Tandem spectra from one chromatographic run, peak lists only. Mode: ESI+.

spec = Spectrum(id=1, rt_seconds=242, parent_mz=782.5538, MZ=[198.9544,198.9639,200.9574,226.9551,232.9143,236.9041,242.9260,248.9425,256.9776,262.9197,276.2679,288.9290,300.8904,305.9149,306.9547,330.8453,362.9264,384.8974,387.9083,391.8680,490.1031,553.8989,567.8856,592.9252,602.8414,688.7943,699.9213,768.0582], int=[137,122,149,999,160,169,181,108,134,151,105,169,105,102,102,146,259,122,105,102,114,105,114,102,128,137,119,111])

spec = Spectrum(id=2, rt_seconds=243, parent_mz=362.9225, MZ=[213.1246,214.1523,216.8557,216.9143,218.0204,218.8656,218.8870,218.9798,225.0584,226.8948,226.9559,227.9094,228.0931,238.9537,244.9996,250.9270,251.1234,254.9000,265.0339,266.8913,266.9839,282.9204,297.2038,317.1381,331.2243,340.3464,345.8728,354.1350], int=[143,158,138,148,168,275,148,168,138,127,999,260,143,133,168,173,143,153,138,184,148,178,127,148,138,127,148,133])

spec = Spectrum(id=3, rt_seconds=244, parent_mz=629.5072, MZ=[200.9590,220.9377,226.9557,227.9521,233.1815,235.8920,242.9248,246.9683,251.0919,288.9156,314.0678,317.8969,332.9633,336.9197,356.9074,357.1519,406.8790,412.8092,424.9009,438.8755,450.8802,455.7823,480.8438,495.8939,510.8312,569.3787,610.9598,629.5092], int=[93,205,823,170,88,99,168,96,85,117,93,88,139,120,112,130,93,125,99,115,88,93,85,104,99,165,88,999])

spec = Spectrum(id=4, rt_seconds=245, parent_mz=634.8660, MZ=[198.9459,198.9602,219.0954,220.9466,226.9528,258.9067,268.8983,282.9126,288.9182,296.8951,301.9230,305.2379,309.8877,316.8860,362.9227,369.8911,372.8410,399.9457,430.9157,434.8988,439.2293,446.8909,448.9644,458.8468,463.9794,498.8397,522.9423,551.2864], int=[118,330,104,198,999,101,104,118,178,111,141,104,108,175,575,114,198,104,172,165,135,111,108,158,111,158,104,108])

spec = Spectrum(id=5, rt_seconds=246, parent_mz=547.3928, MZ=[198.9565,211.0242,213.1588,220.9338,226.9475,242.9251,278.8956,286.9268,300.8914,301.8928,304.8850,305.1395,305.1799,306.1393,306.8474,307.1455,323.1493,346.1820,366.8722,366.9413,373.9394,453.7974,463.8746,468.4035,471.7904,479.2344,489.8049,500.0193], int=[108,74,35,39,116,43,60,59,48,41,48,999,63,115,42,43,320,35,36,54,38,34,45,39,37,39,63,45])

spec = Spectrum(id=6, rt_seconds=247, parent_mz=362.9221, MZ=[198.9006,204.0676,204.9871,216.9188,222.9076,224.9413,225.0469,226.9467,226.9574,230.9107,235.9156,236.8735,242.8979,250.9076,251.9319,254.8927,262.8578,265.9868,285.1468,295.9464,296.8714,319.1614,319.9495,320.0508,323.9586,327.2302,336.2300,337.8826], int=[193,193,214,165,310,179,172,889,999,193,193,165,165,200,220,207,186,186,172,172,193,186,200,200,255,193,186,220])

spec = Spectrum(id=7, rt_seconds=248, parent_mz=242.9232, MZ=[196.9172,197.1192,198.1845,202.9212,207.1340,209.0441,210.1456,210.1833,211.1787,213.0962,224.1178,224.7990,225.0722,226.1760,241.1594,241.2498], int=[148,172,148,55,195,164,203,226,62,234,219,86,211,999,203,117])

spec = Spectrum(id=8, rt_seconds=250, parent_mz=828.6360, MZ=[218.9176,226.9526,242.9276,246.9474,262.9149,276.9095,279.9158,284.9542,293.9352,318.1858,382.9227,440.9209,442.8667,453.8800,488.8816,504.8286,554.8444,566.8956,582.8228,629.9984,652.8132,692.6235,692.8532,693.6158,728.6470,792.9953,826.6298,828.6482], int=[38,366,40,40,27,27,29,40,28,29,42,29,40,43,46,28,32,33,31,28,35,28,28,28,32,29,59,999])

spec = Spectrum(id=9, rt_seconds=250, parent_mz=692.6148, MZ=[216.9177,220.9302,226.9501,256.9571,284.7050,297.0719,306.9868,310.8451,350.9446,352.9002,362.9221,371.1585,392.9324,404.9193,408.9134,418.9859,420.8875,424.8982,449.8099,488.9312,537.8797,558.8022,560.8197,575.5123,577.0715,603.7693,614.0361,692.6152], int=[60,61,352,57,44,50,39,39,44,36,42,45,39,46,36,38,54,86,54,37,38,48,61,42,39,36,43,999])

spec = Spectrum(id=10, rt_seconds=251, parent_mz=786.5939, MZ=[200.9443,216.9240,226.9507,226.9776,228.9567,262.9251,270.9812,288.9256,310.9233,336.9225,352.3598,383.3511,395.9217,430.2591,430.9070,441.8954,517.7206,554.9041,566.9086,569.3822,582.7983,645.5848,645.6440,646.5901,673.6288,783.5706,784.5944,786.6052], int=[95,136,999,123,90,95,99,92,121,84,123,86,114,90,132,103,86,99,132,86,90,832,88,242,97,143,130,480])

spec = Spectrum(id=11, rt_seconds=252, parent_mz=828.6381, MZ=[198.9598,226.9523,256.9615,264.9218,267.9224,284.9582,284.9995,288.9260,301.2064,306.8936,352.9175,362.9174,362.9319,367.1728,371.2997,382.9316,397.3721,401.2175,431.8638,480.8393,498.8975,502.3396,504.8424,531.9241,586.8148,646.5818,692.6156,826.3113], int=[97,999,87,66,77,149,62,81,106,81,66,64,66,66,68,66,68,99,83,66,81,103,77,68,74,81,91,68])

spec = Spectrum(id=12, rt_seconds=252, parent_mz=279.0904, MZ=[196.9172,200.0032,201.0369,201.0490,201.0741,202.0521,202.9997,203.0760,203.1044,205.0901,205.1011,205.1143,207.1582,209.0840,214.9303,219.0418,219.0584,219.0795,220.0549,220.0663,220.9363,221.0688,233.1259,245.0451,250.1879,261.0566,263.2327,279.0925], int=[13,17,45,214,19,21,23,20,27,15,17,20,15,23,16,29,102,24,18,21,55,19,18,24,19,29,17,999])

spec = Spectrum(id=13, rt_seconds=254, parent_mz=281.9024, MZ=[195.9153,196.0074,196.9279,197.0096,198.0552,201.0437,202.0481,203.0150,209.8816,210.9341,211.0942,216.0899,222.9574,234.9314,237.1822,244.1234,247.1704,248.0834,249.1841,249.1962,250.1395,250.1818,251.1768,255.1836,279.0866,279.1020,280.0995,280.1387], int=[88,71,111,64,78,78,378,91,64,88,88,74,84,81,78,88,84,91,98,81,71,371,88,88,101,71,999,88])

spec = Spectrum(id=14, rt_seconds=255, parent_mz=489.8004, MZ=[200.9514,214.8809,216.9199,216.9346,225.0515,226.9522,252.1044,254.9709,266.9163,268.0580,281.9068,283.7965,288.9224,293.9667,295.9648,305.8667,306.8983,318.7919,336.9490,355.7068,355.9204,364.9382,422.8770,423.0015,423.1722,429.7580,430.7924,455.3706], int=[885,265,477,220,220,605,227,371,227,242,235,227,999,242,242,235,242,363,235,220,227,818,242,325,295,288,348,227])

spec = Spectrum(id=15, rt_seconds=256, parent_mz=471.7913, MZ=[200.9525,207.0107,208.8780,225.0538,226.8971,226.9539,227.1323,242.8836,265.0339,268.9560,284.1828,288.9215,290.8569,305.9176,307.9297,326.8918,335.9101,336.9181,337.2694,337.8713,355.8987,366.9147,366.9411,412.8542,415.0531,416.8951,459.8734,469.3211], int=[999,68,111,80,68,377,70,73,75,77,157,249,82,75,73,80,80,68,68,70,121,97,73,90,70,90,97,319])

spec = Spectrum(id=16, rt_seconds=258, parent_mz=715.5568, MZ=[217.1037,224.9448,226.9487,242.9275,250.1782,256.9651,282.8869,288.9269,294.9403,300.8967,303.2278,304.2321,310.9125,315.1403,333.8819,336.9603,353.9124,358.9116,374.0154,375.3148,376.9088,470.9431,480.8579,590.8560,601.8361,692.0887,693.8618,715.5597], int=[44,83,324,79,44,83,44,71,100,68,999,199,72,56,47,44,69,64,44,78,56,69,47,65,60,49,51,596])

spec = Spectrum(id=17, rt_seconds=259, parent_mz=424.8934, MZ=[198.9028,203.0725,204.9553,207.8749,220.9387,224.1499,226.9501,239.1476,239.2425,244.9780,245.1167,245.1314,245.9373,246.1194,255.1763,264.1201,268.8832,272.2169,286.8918,288.9182,290.8779,330.8372,336.9310,356.9869,359.9490,373.8437,385.7195,391.3076], int=[75,121,121,86,254,83,415,678,83,78,238,123,80,158,94,88,80,78,78,999,131,80,142,78,78,78,88,83])

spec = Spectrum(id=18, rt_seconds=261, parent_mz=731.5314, MZ=[198.9573,205.9542,206.8932,216.9266,226.9532,237.0771,242.9253,243.9428,262.9147,267.9269,288.9272,301.2106,303.9919,319.2068,325.0490,343.1196,362.9323,368.8750,449.3032,521.1445,523.8181,573.7849,664.8602,687.9228,714.5588,729.5341,729.5771,731.5364], int=[90,77,90,113,718,88,94,88,128,104,95,99,97,99,67,81,94,68,88,77,70,67,67,67,70,239,128,999])

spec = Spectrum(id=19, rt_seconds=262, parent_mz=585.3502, MZ=[198.9559,216.9175,220.9354,226.9532,245.1481,246.9803,252.8901,254.9001,261.9477,263.2327,296.8841,301.2076,302.9555,312.8265,327.9236,331.9254,332.9204,346.8872,371.2260,382.9183,413.7847,429.8151,447.8817,467.8189,472.8719,473.8306,488.9109,511.2221], int=[166,110,87,999,66,60,60,104,70,62,89,96,64,60,62,87,64,85,91,183,64,62,68,72,94,123,106,66])

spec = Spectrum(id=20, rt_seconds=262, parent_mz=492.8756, MZ=[209.0906,213.1320,216.9526,226.9479,226.9533,232.9156,239.2069,246.9394,258.9289,286.9177,288.9232,288.9611,289.8604,290.9169,307.2545,352.8772,355.9811,357.1487,386.9291,400.9474,405.9347,422.8741,453.3638,456.3021,467.8476,471.2355,472.9085,491.3340], int=[102,95,121,272,226,108,95,170,131,118,999,157,102,102,105,102,115,134,111,102,174,190,105,102,131,98,105,102])

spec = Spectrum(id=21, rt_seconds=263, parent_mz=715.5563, MZ=[198.9601,216.9202,220.9296,221.9379,226.9528,236.9224,288.9247,303.1758,303.2287,303.2662,303.2858,304.2331,375.3124,377.3201,378.3354,378.8899,379.3206,435.3183,435.3390,444.8965,498.9557,650.8370,676.8540,715.5520], int=[45,32,30,35,378,43,37,38,999,45,30,172,72,178,39,34,51,54,42,36,35,31,35,447])

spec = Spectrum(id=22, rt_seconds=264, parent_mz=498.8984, MZ=[206.8944,220.9915,225.0536,226.9526,227.9513,229.1184,236.9182,244.9181,245.1170,251.9367,262.9283,267.2741,275.9398,278.9025,281.9054,283.1774,284.1989,294.9374,328.8299,329.1104,362.8628,362.9334,400.8187,427.8687,453.8528,463.8034,467.9712,472.7986], int=[76,53,140,999,57,55,64,55,55,64,149,62,53,64,76,135,57,80,55,80,85,75,87,53,60,83,55,55])

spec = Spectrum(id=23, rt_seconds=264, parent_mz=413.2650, MZ=[195.1190,206.9072,216.9209,218.0588,218.9481,219.9868,226.9512,232.0753,239.1454,266.8713,271.1521,273.1775,277.9191,278.8986,279.0150,282.9796,284.2376,288.9151,292.9335,296.8556,302.9622,336.8956,351.1253,369.9558,371.9578,387.9958,397.3782,413.2685], int=[102,102,171,102,117,117,142,120,109,106,113,117,146,157,102,109,102,255,102,128,186,113,106,117,109,120,109,999])

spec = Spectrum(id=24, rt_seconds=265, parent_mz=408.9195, MZ=[195.1238,204.9477,204.9577,220.9300,224.0331,225.0538,226.9512,254.9733,260.8513,260.9305,263.9609,272.9367,272.9903,280.9207,309.8526,310.9389,311.0907,313.0269,323.1337,325.9714,335.9550,338.9414,347.9913,351.2601,353.3260,360.3237,365.2072,392.9991], int=[999,452,427,341,230,239,401,230,222,222,248,871,452,265,239,282,265,333,256,230,248,410,230,265,290,230,273,282])

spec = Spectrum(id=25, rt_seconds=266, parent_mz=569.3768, MZ=[198.9519,210.0635,216.9244,226.9508,227.9509,249.1817,258.9043,262.9298,270.9510,271.9442,274.0055,288.9220,289.8708,299.0540,300.8909,366.9485,371.2257,371.2584,372.2262,388.9236,391.9013,406.2010,430.9171,434.8617,466.3070,536.3542,543.1719,569.3799], int=[149,86,97,999,149,110,91,86,156,89,89,339,86,91,141,112,665,94,216,162,86,99,201,136,89,107,97,986])

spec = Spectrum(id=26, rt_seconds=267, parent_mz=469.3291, MZ=[195.1265,198.9125,200.9523,203.0302,213.8925,220.8686,226.9513,237.2263,239.1501,245.1181,246.9130,249.1841,262.9232,272.9397,274.9515,283.1782,283.2067,288.9203,288.9333,322.9163,332.9204,332.9462,346.9184,355.9034,413.2643,427.2672,451.4883,469.3250], int=[229,208,329,160,138,151,160,225,221,160,143,138,277,134,143,999,246,212,216,182,160,182,169,199,251,169,138,904])

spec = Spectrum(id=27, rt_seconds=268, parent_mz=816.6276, MZ=[198.9592,200.9537,226.9530,226.9700,233.1814,256.9645,261.0145,262.9695,288.9203,300.8839,343.9481,361.9440,362.8561,362.9200,396.9402,424.8977,490.4217,496.8839,514.7899,520.8546,570.3857,606.8669,674.7886,713.8715,774.6183,812.4209,814.5865,814.6334], int=[218,117,970,265,143,111,102,99,157,117,93,111,111,163,117,131,119,102,93,99,122,102,102,105,131,105,114,999])

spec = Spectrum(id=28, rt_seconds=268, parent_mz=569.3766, MZ=[198.9622,200.9460,214.9248,216.9253,226.9516,232.9104,232.9151,234.9295,256.9638,270.9871,288.9192,294.8743,300.9335,311.2950,358.9506,362.8809,362.9164,365.8306,366.9478,368.8836,371.2269,371.2488,372.2370,376.9197,408.8028,430.9055,431.0789,569.3810], int=[110,115,147,191,551,145,213,137,140,122,189,120,118,115,91,98,350,86,118,93,375,132,118,137,93,169,113,999])

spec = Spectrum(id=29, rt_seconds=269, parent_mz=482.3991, MZ=[197.9216,221.1508,226.9593,262.9670,275.9957,278.8974,280.8976,283.1756,283.1960,284.1783,286.9151,288.9185,299.2155,300.9604,302.8542,308.0418,314.9229,345.7988,345.9240,347.8758,403.7970,408.9041,424.8121,431.3398,467.2142,469.8508,474.3777,482.4023], int=[64,70,130,70,62,184,62,999,269,164,62,139,68,70,64,64,64,64,83,100,77,66,62,68,68,64,64,132])

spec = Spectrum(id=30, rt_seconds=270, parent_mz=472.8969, MZ=[200.9528,200.9786,216.9221,226.9524,226.9789,232.9062,240.9550,242.9294,243.9446,260.9281,265.9768,272.9473,278.9076,286.9669,288.9288,315.1783,336.9237,336.9799,355.8777,358.8694,372.2383,394.1441,398.8352,413.2693,414.2737,421.0061,470.3188,470.3348], int=[999,142,217,602,209,192,138,217,196,213,130,142,130,167,205,142,196,134,142,134,142,134,155,171,142,134,184,138])

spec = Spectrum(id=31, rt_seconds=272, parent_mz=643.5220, MZ=[200.9578,220.9322,226.9535,229.9696,236.9253,242.9276,267.9236,288.9136,288.9376,293.9877,313.8183,336.9223,337.2132,341.3073,350.9102,353.8959,362.9173,381.8868,424.8342,436.8686,452.8700,479.2364,486.8964,495.8401,508.8564,540.1329,605.5350,643.5296], int=[111,90,478,60,72,65,179,87,75,56,61,82,56,84,56,61,72,67,58,89,63,94,82,63,118,58,130,999])

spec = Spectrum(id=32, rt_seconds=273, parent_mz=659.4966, MZ=[220.9355,225.9135,226.9375,226.9506,260.9305,272.1159,284.7205,289.0609,308.9318,330.8233,330.8678,358.8723,388.8722,395.8052,398.8199,398.8871,428.8604,464.8610,465.2182,468.3952,472.9018,498.8343,571.0417,593.9359,599.9162,640.2100,656.4518,659.4945], int=[255,187,213,853,182,213,172,177,166,172,177,166,260,177,177,166,166,229,234,172,198,198,187,166,166,166,172,999])

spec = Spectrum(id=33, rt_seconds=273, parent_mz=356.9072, MZ=[199.9447,201.9215,204.9236,218.9821,220.9316,220.9642,226.1230,232.9623,232.9967,234.2444,244.9133,254.9978,257.9740,266.0567,288.9210,296.2914,303.3020,310.9962,311.1906,311.2176,313.0567,321.3283,323.8523,331.9184,338.2766,338.3386,338.3611,355.1988], int=[150,219,240,185,910,246,219,205,233,178,178,171,157,178,999,171,171,205,157,171,157,171,164,315,267,164,198,192])

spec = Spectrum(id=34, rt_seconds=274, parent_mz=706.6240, MZ=[194.9330,198.9547,210.9719,216.9225,218.9198,226.9530,232.9028,242.9165,246.9429,269.9532,288.9164,288.9308,300.8941,301.1729,304.9604,371.2584,391.3142,406.8654,409.3128,416.8983,450.8965,453.2624,456.9170,461.9636,470.8833,470.9202,589.8704,620.7953], int=[118,341,138,135,159,999,162,155,152,125,179,145,148,118,199,115,189,216,189,122,115,135,155,122,125,165,125,179])

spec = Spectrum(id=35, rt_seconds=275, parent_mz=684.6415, MZ=[226.9505,242.9242,246.9450,280.2975,280.3205,282.3187,286.9373,292.2997,292.3138,292.3389,293.2855,293.3073,310.3120,311.1342,311.3150,328.3169,394.9269,398.8497,420.8836,446.9589,490.9058,552.3309,648.6254,648.6448,666.6339,667.6423,668.6520,684.6492], int=[184,57,48,83,55,65,45,231,62,55,143,149,539,50,238,235,59,51,54,63,51,59,75,50,276,132,61,999])

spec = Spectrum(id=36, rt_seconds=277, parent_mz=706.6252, MZ=[200.1374,205.0748,226.9520,232.9095,238.9726,242.9265,256.9673,267.1750,276.9859,288.9185,301.2155,320.9276,334.1169,353.0901,354.9161,359.0023,363.3159,378.3383,430.9171,482.8532,503.8912,582.8355,607.6799,641.4190,649.4421,651.4762,664.7798,706.6337], int=[7,6,82,18,7,10,14,7,6,13,11,7,6,7,10,8,7,6,6,10,9,9,6,7,7,6,6,999])

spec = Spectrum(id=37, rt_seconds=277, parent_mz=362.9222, MZ=[197.9773,201.0871,210.9274,215.0627,216.9864,217.0202,220.8868,226.0495,226.2219,226.9519,240.8766,244.2023,245.1194,252.8877,253.1823,260.9329,261.1308,262.2203,279.8876,280.2668,293.0435,293.9063,295.9358,295.9727,299.1997,304.1530,336.9518,347.1580], int=[164,128,146,114,160,114,128,265,114,999,132,119,150,128,119,119,119,119,141,128,114,114,123,169,110,119,123,137])

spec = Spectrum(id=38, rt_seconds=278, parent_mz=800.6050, MZ=[198.9595,226.9513,242.9231,263.2394,306.2803,337.2751,659.5991,659.6571,660.6053,660.6528,661.6052,687.6241,688.6280], int=[36,115,40,70,71,74,999,54,545,33,126,135,36])

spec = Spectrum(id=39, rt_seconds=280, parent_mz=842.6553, MZ=[216.9278,226.9572,246.9442,284.9571,288.9137,294.9412,356.9099,364.9411,379.9777,439.2219,440.9598,502.3175,502.3328,504.2514,556.9041,580.4429,651.8704,664.8088,676.3642,706.6347,706.6731,707.6313,722.9371,780.1456,784.7445,801.5456,839.5516,842.6650], int=[6,49,7,10,14,9,8,6,6,24,7,11,7,17,7,20,8,6,6,70,12,27,8,6,7,8,7,999])

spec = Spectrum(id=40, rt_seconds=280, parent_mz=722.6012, MZ=[198.9552,200.9548,226.9499,242.9273,253.9468,256.9694,262.9185,272.9442,294.9341,296.9654,373.1219,381.3224,392.3240,409.3179,427.3185,428.3200,430.9122,439.2349,441.9759,446.9038,457.9320,462.8557,466.8261,474.9286,506.7428,695.4353,706.4977,722.6117], int=[89,68,362,41,54,33,41,45,43,41,33,46,38,73,44,46,75,36,32,36,32,33,38,46,32,36,41,999])

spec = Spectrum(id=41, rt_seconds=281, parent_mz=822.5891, MZ=[216.9176,220.9440,226.9529,227.9559,288.9180,312.9937,362.9379,390.9460,424.8959,439.2143,439.2383,502.8790,558.8566,659.5919,660.3680,660.6021,681.5647,681.5872,682.5834,683.5933,683.6137,686.8812,706.6293,707.6368,743.3616,779.5524,818.0724,822.5924], int=[75,77,678,80,123,92,128,68,130,92,110,72,75,405,68,178,139,269,205,82,82,74,145,145,70,67,65,999])

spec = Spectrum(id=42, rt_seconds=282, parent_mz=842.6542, MZ=[226.9534,226.9866,502.3303,503.3310,562.4266,580.4368,581.4363,659.5931,706.6400,707.6464,708.6424,842.6664], int=[21,6,11,8,5,13,7,6,17,6,5,999])

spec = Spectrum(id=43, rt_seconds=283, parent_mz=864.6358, MZ=[200.0356,216.9243,226.9574,253.9457,268.9609,288.9222,356.9094,362.9271,430.9110,465.2379,524.3015,525.3281,647.7696,659.5939,660.6013,681.5797,682.5779,682.6022,683.5781,706.6290,706.6503,780.8787,805.5698,805.5992,806.5751,807.5773,862.6380,864.6479], int=[25,31,149,37,55,24,27,28,77,70,30,28,27,172,158,386,135,57,59,55,26,29,173,68,118,31,41,999])

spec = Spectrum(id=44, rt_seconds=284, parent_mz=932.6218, MZ=[216.9230,226.9513,243.9297,256.9617,284.9574,362.9269,398.8471,402.9164,422.8716,478.8355,585.9568,598.9000,659.5930,660.6100,681.5820,682.5571,682.5769,682.5953,706.6371,805.5652,806.5706,844.5930,864.6442,864.6694,865.6468,865.6744,865.7529,880.4961], int=[108,999,114,108,151,154,130,119,108,103,101,110,151,167,729,101,180,200,213,731,408,206,916,549,558,402,108,99])

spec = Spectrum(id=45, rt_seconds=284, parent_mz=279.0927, MZ=[196.0143,201.0492,201.0762,202.0542,202.9953,203.0058,203.0717,203.1088,205.0156,205.0814,206.0998,210.0790,217.0423,219.0365,219.0583,219.1079,220.0643,220.1662,220.1934,225.1181,232.9786,236.0261,245.1889,250.1807,250.9488,263.0812,277.2917,279.0932], int=[29,139,15,78,48,40,18,28,18,27,18,25,29,18,143,54,61,18,17,22,19,19,25,22,20,20,22,999])

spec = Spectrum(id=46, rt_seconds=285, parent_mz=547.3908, MZ=[211.0216,225.0607,226.9490,227.9587,232.9166,254.1771,258.9327,272.9436,278.8000,286.9406,288.9191,298.3534,305.0678,305.1404,305.1685,305.1997,306.1422,323.1446,323.1672,336.7949,340.9337,341.9288,342.9304,381.7971,420.8741,471.7939,490.8098,504.9261], int=[44,55,179,39,34,35,41,32,36,55,39,47,31,999,90,43,79,196,62,33,43,35,41,32,40,35,44,40])

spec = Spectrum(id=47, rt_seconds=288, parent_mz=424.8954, MZ=[199.1079,216.9819,220.9350,226.9485,238.9442,239.1494,240.0956,240.1517,241.2379,245.1186,245.7909,247.1223,248.8928,250.9318,267.1014,288.9179,288.9490,288.9750,290.9182,331.9156,346.9013,357.1431,358.1496,360.8528,361.1209,364.9440,402.8040,423.1447], int=[93,93,507,136,87,999,99,226,93,291,87,130,158,90,118,720,99,90,155,142,99,90,124,102,105,90,90,96])

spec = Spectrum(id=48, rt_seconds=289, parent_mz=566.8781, MZ=[198.9576,226.9506,226.9656,242.9331,253.9464,267.9212,297.8745,297.8943,304.9050,305.9234,322.9588,344.8117,344.9007,361.0259,362.9213,371.2350,376.9240,383.9088,386.9200,390.9330,430.8342,430.8660,430.9038,430.9080,430.9307,491.8486,498.8193,566.8850], int=[129,999,291,126,123,238,115,132,165,135,165,120,306,150,256,129,120,115,153,153,282,141,273,185,147,123,191,141])

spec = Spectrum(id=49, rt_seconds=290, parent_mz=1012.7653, MZ=[198.9599,226.9503,227.0170,242.9269,244.9253,267.9193,281.9056,294.9281,328.8466,380.8196,414.8504,420.0800,430.9179,480.8412,492.8690,498.8444,519.8327,575.4999,633.3302,657.1776,681.6158,856.7988,864.6575,885.9874,919.4141,954.2349,975.4802,987.5803], int=[113,999,56,315,74,68,67,67,58,67,56,61,166,56,59,104,70,158,63,61,77,67,189,59,58,58,61,58])

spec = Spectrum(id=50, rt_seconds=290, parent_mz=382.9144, MZ=[195.1244,200.8571,203.0695,203.0935,211.0320,245.9950,246.0742,246.9451,246.9611,248.8749,248.9422,249.9216,252.0534,268.9133,273.9852,279.1224,281.0233,286.9276,307.2122,313.0567,316.1901,329.8745,333.0507,334.0526,338.3420,352.7047,370.8986,380.3292], int=[732,244,572,244,244,236,244,663,221,198,511,206,214,236,214,198,206,442,214,214,221,214,999,206,747,244,236,297])

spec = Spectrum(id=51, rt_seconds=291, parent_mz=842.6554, MZ=[226.9525,232.8993,424.9024,430.9181,502.3382,580.4386,580.4490,581.4373,681.5936,702.8490,839.0864,842.6652], int=[39,5,5,7,8,23,17,6,5,5,7,999])
